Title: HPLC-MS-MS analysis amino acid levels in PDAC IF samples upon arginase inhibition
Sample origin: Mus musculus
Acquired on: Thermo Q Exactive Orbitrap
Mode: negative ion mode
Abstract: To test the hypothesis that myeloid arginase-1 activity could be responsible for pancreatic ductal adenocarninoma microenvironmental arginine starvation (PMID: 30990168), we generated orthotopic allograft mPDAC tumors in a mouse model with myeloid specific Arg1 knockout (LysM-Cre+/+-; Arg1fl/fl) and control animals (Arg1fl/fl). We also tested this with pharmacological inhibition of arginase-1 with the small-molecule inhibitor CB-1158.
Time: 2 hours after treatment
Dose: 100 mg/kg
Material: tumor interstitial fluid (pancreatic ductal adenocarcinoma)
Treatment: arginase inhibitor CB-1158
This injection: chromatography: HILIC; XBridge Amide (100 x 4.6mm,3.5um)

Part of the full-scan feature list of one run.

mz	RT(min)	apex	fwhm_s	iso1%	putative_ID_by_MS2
128.0354	6.68	1.6e6	15	-	C5H6NO3-
90.0189	6.68	1.1e6	8	-
208.9859	6.70	3.7e7	23	6
261.0252	6.70	9.8e6	11	9
133.0507	6.70	3.3e6	9	5
61.9883	6.70	2.8e6	11	-
99.0087	6.72	6.9e6	16	-
190.0544	6.72	9.0e5	10	9
142.9986	6.75	2.3e7	19	5
129.0194	6.75	7.9e6	19	5
279.0358	6.75	5.0e6	9	9
191.0199	6.75	4.0e6	19	5
60.0171	6.75	3.7e6	27	1
85.0299	6.75	1.8e6	14	4
278.0518	6.75	9.3e5	9	8
173.0092	6.77	2.0e7	16	6
226.0125	6.77	8.0e6	17	7
111.0088	6.77	3.6e6	16	5
190.0359	6.77	2.5e6	14	6
112.9880	6.77	2.1e6	16	4
347.0259	6.77	1.5e6	12	15
365.0366	6.77	9.2e5	10	13
236.0047	6.77	8.9e5	20	10
119.0350	6.80	3.6e6	33	5
254.0153	6.80	9.3e5	15	8
71.0139	6.82	3.1e6	16	-
217.0031	6.84	3.5e6	50	6
129.0558	6.84	1.2e6	14	-
156.9909	6.87	1.0e7	29	4
60.0171	6.87	3.6e6	16	1
155.0018	6.89	1.2e6	25	-
89.0247	6.91	2.0e7	20	-
141.0170	6.94	1.5e7	19	4
166.0180	6.94	1.4e6	10	4
243.0621	6.94	1.3e6	9	10
135.0313	6.96	3.4e7	10	6
103.0400	6.99	3.0e6	14	4
268.1401	6.99	1.3e6	9	12
112.0516	6.99	1.2e6	10	5
208.1191	6.99	8.8e5	9	7
226.9965	7.01	7.1e7	9	6
89.0247	7.01	2.0e7	11	-
279.0390	7.01	5.2e6	7	8
134.8948	7.01	4.2e6	6	-
136.8917	7.01	1.3e6	6	-
171.0080	7.01	1.3e6	7	4
85.0299	7.01	1.1e6	7	-
244.0956	7.03	8.7e6	6	7
60.0171	7.03	3.0e6	7	-
145.0143	7.03	1.3e6	8	5
108.9019	7.06	1.9e6	10	-
110.8990	7.06	1.3e6	10	-
208.9347	7.06	7.7e5	7	-
124.9914	7.10	8.4e5	7	-
128.0354	7.13	5.5e6	7	-	C5H6NO3-
117.0193	7.13	1.1e6	6	-
124.9915	7.18	1.0e6	9	-
70.9461	7.21	8.2e5	9	-
89.0246	7.24	4.0e7	9	-
129.0557	7.24	9.7e5	12	-
117.0193	7.26	4.5e6	13	4
145.0507	7.26	2.8e6	12	5
128.0353	7.28	2.0e7	18	5	C5H6NO3-
61.9882	7.28	2.5e6	15	-
133.0521	7.28	2.2e6	13	-
116.0353	7.28	1.2e6	18	-
157.0368	7.31	2.0e7	6	4
267.0734	7.31	1.3e7	6	9
303.0502	7.31	9.0e6	6	9
129.0194	7.31	4.9e6	7	-
208.9858	7.31	3.4e6	7	6
173.0092	7.31	3.2e6	7	-
147.0300	7.31	2.8e6	7	5
108.9019	7.31	2.4e6	13	-
92.9280	7.31	2.2e6	12	-
300.0395	7.31	2.1e6	6	7
99.0086	7.31	1.5e6	7	-
142.0510	7.31	1.4e6	16	-
110.8990	7.31	1.4e6	13	-
94.9250	7.31	1.4e6	10	-
208.9346	7.31	1.2e6	6	-
185.0222	7.31	9.5e5	6	-
114.0308	7.31	8.6e5	6	-
226.9964	7.33	1.9e7	9	6
221.0122	7.33	1.7e7	14	4
293.0333	7.33	4.5e6	6	7
191.0198	7.33	4.0e6	7	6
298.9895	7.33	2.8e6	4	-
141.0169	7.33	2.0e6	9	-
134.8946	7.33	1.7e6	13	-
226.0124	7.33	9.7e5	10	-
206.0458	7.33	8.2e5	7	13
151.0262	7.36	5.6e7	13	5
90.0277	7.36	3.3e7	6	-
218.1033	7.36	1.4e7	10	8
164.0718	7.36	8.6e6	8	9
174.0989	7.36	8.5e6	8	-
254.0800	7.36	5.0e6	8	10
203.0826	7.36	1.9e6	7	12
187.0023	7.36	1.4e6	10	-
